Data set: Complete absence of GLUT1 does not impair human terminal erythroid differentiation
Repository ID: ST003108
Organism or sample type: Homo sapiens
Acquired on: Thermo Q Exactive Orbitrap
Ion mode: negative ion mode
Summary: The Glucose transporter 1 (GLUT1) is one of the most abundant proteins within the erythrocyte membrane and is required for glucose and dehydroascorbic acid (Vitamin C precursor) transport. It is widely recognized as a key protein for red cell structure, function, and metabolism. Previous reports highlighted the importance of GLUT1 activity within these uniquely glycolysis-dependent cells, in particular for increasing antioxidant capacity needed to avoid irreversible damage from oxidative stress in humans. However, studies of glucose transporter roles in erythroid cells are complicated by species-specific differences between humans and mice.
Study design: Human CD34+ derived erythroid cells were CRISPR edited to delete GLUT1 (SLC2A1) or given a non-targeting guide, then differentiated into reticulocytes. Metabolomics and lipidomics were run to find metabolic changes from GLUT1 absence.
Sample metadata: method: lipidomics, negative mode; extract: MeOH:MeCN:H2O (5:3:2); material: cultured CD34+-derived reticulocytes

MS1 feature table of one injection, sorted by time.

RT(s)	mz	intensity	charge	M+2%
152	325.0786	6.4e4	-	-
152	504.3098	4.8e4	-	-
152	719.5124	3.7e4	-	-
152	758.4257	3.5e4	-	-
152	554.3250	2.8e4	-	-
152	211.9461	2.0e4	-	-
152	482.2543	1.9e4	-	-
152	306.0765	1.7e4	-	-
152	215.1648	1.6e4	-	-
153	325.2861	1.5e5	-	-
153	477.2649	1.3e5	-	-
153	388.2818	1.2e5	-	-
153	669.4012	1.2e5	1	-
153	732.3969	8.7e4	-	-
153	552.3674	7.9e4	1	-
153	325.2750	6.4e4	-	-
153	486.3802	5.3e4	-	-
153	651.3899	4.3e4	-	-
153	704.4148	4.2e4	-	-
153	724.4766	3.2e4	-	-
153	796.4991	2.6e4	-	-
153	753.4377	2.3e4	-	-
153	524.3510	1.4e5	-	-
153	836.5665	1.4e5	1	15
153	464.3151	1.2e5	-	-
153	221.1542	9.2e4	-	-
153	220.1462	7.2e4	-	-
153	554.3827	4.4e4	-	-
153	471.3324	4.2e4	-	-
153	275.1655	3.0e4	-	-
153	411.3478	2.4e4	-	-
153	165.8363	2.1e4	-	-
153	437.2083	2.0e4	-	-
153	754.4866	1.9e4	-	-
153	923.5700	1.8e4	-	-
154	790.4393	1.9e5	-	-
154	562.3523	1.1e5	-	-
154	575.3403	5.7e4	-	-
154	323.2205	4.7e4	-	-
154	905.5586	2.6e4	-	-
154	249.1494	1.7e4	-	-
155	606.3778	1.6e5	1	-
155	381.3374	9.7e4	-	-
155	219.1750	3.7e4	-	-
155	912.5591	2.8e4	-	-
156	908.5868	1.5e5	1	-
156	759.3378	1.4e5	-	-
156	485.3963	1.2e5	-	-
156	906.5710	1.0e5	1	-
156	565.3643	9.2e4	-	-
156	431.3169	9.1e4	-	-
156	680.3534	8.8e4	-	-
156	680.4149	8.0e4	-	-
156	365.2185	7.9e4	-	-
156	852.5600	6.5e4	-	-
156	632.3938	6.1e4	-	-
156	624.3893	5.8e4	-	-
156	734.4609	5.7e4	-	-
156	450.2987	4.2e4	-	-
156	951.5458	3.0e4	-	-
156	255.1350	2.9e4	-	-
156	439.3427	2.9e4	-	-
156	846.5145	2.9e4	-	-
156	425.1851	2.4e4	-	-
156	241.1080	2.2e4	-	-
156	313.2385	2.1e4	-	-
156	485.3475	1.1e5	-	-
156	716.4005	9.0e4	-	-
156	758.3408	8.5e4	-	-
156	560.3308	8.3e4	-	-
156	371.0658	6.7e4	-	-
156	904.5545	6.7e4	-	-
156	667.3580	6.4e4	-	-
156	588.3675	5.6e4	-	-
156	948.5801	5.2e4	-	-
156	862.5442	5.0e4	1	-
156	1025.1633	4.6e4	-	-
156	453.1687	3.5e4	-	-
156	213.1126	3.3e4	-	-
156	818.4825	3.1e4	-	-
156	949.5292	2.9e4	-	-
156	968.1939	2.8e4	-	-
156	257.1393	2.7e4	-	-
156	179.0704	2.7e4	-	-
156	688.4147	2.3e4	-	-
156	227.1074	2.2e4	-	-
156	489.2497	2.2e4	-	-
157	677.4025	1.9e5	1	-
157	515.2140	1.6e5	1	-
157	596.3555	8.4e4	-	-
157	746.4592	7.1e4	-	-
157	874.5086	6.6e4	1	-
157	750.4061	5.2e4	-	-
157	590.3825	4.3e4	-	-
157	902.5395	4.2e4	-	-
157	148.0756	4.1e4	-	-
157	594.1230	3.0e4	-	-
157	248.1734	2.9e4	-	-
157	288.0306	2.8e4	-	-
157	744.1406	2.8e4	-	-
157	876.1466	2.6e4	-	-
157	887.5487	2.4e4	-	-
157	232.1784	2.3e4	-	-
157	198.1129	2.3e4	-	-
157	288.9954	2.3e4	-	-
158	301.2172	1.7e5	1	-
158	608.3940	1.5e5	1	-
158	754.4890	1.4e5	-	-
158	401.2184	8.8e4	-	-
158	636.3876	4.8e4	-	-
158	876.5233	4.7e4	-	-
158	792.5047	4.2e4	-	-
158	214.1443	4.1e4	-	-
158	878.5752	3.9e4	-	-
158	687.4100	2.8e4	-	-
158	1059.6626	2.5e4	-	-
158	391.3157	2.1e4	-	-
159	638.4041	1.1e5	1	-
159	610.4095	8.2e4	-	-
159	433.3169	5.7e4	-	-
159	744.4454	4.5e4	-	-
159	833.5391	2.3e4	-	-
159	412.3430	6.1e4	-	-
159	577.3752	5.8e4	-	-
159	724.4773	5.8e4	-	-
159	709.4493	4.6e4	-	-
159	225.1491	3.2e4	-	-
159	717.4090	6.1e4	-	-
159	650.4042	3.2e4	-	-
159	477.2134	2.0e4	-	-
160	239.0231	1.6e5	-	-
160	629.4423	3.9e4	-	-
160	131.0337	3.7e4	-	-
160	506.3249	3.0e4	-	-
160	228.1237	2.1e4	-	-
160	499.3642	9.2e4	1	-
160	240.0583	3.8e4	-	-
160	373.0452	2.6e4	-	-
161	419.2390	1.0e5	-	-
161	722.4620	9.9e4	1	-
161	515.3735	9.2e4	-	-
161	407.3278	7.8e4	-	-
161	871.4738	4.4e4	-	-
161	860.5266	4.1e4	-	-
161	286.1660	3.8e4	-	-
161	875.1448	3.4e4	-	-
161	172.0970	3.2e4	-	-
161	138.0548	3.2e4	-	-
161	183.1382	3.1e4	-	-
161	828.5032	3.1e4	-	-
161	165.1023	3.1e4	-	-
161	306.2005	2.9e4	-	-
161	221.0813	2.9e4	-	-
161	141.0658	2.7e4	-	-
161	299.1495	2.7e4	-	-
161	210.9492	2.4e4	-	-
161	141.0908	2.3e4	-	-
161	664.4205	2.2e4	-	-
161	353.2098	1.8e5	-	-
161	198.9036	1.7e5	-	-
161	323.2204	1.7e5	-	-
161	431.1946	1.6e5	-	-
161	432.1919	1.6e5	1	-
161	255.6551	1.5e5	-	-
161	594.3777	1.4e5	-	-
161	606.3782	1.1e5	1	-
161	397.2438	1.0e5	-	-
161	426.3589	1.0e5	-	-
161	200.8582	9.3e4	-	-
161	494.3593	8.9e4	-	-
161	413.2219	8.6e4	-	-
161	361.2473	8.3e4	-	-
161	669.4584	8.3e4	-	-
161	355.1581	7.2e4	-	-
161	266.9284	6.9e4	-	-
161	580.3608	6.8e4	-	-
161	219.8749	6.5e4	-	-
161	313.1917	6.0e4	-	-
161	599.4319	5.7e4	-	-
161	852.5953	5.4e4	-	-
161	432.3691	5.4e4	-	-
161	804.5028	4.7e4	-	-
161	802.4880	3.9e4	-	-
161	241.1443	3.7e4	-	-
161	171.0191	3.5e4	-	-
161	188.1284	3.3e4	-	-
161	144.0654	3.3e4	-	-
161	211.1697	3.3e4	-	-
161	165.0660	3.0e4	-	-
161	227.1285	3.0e4	-	-
161	220.8723	2.9e4	-	-
161	848.5283	2.8e4	-	-
161	186.1128	2.0e4	-	-
162	775.5614	9.5e4	-	-
162	493.3536	8.0e4	-	-
162	865.5110	8.0e4	-	-
162	856.4979	7.8e4	-	-
162	475.3427	7.6e4	-	-
162	666.4354	6.5e4	-	-
162	457.2267	6.1e4	-	-
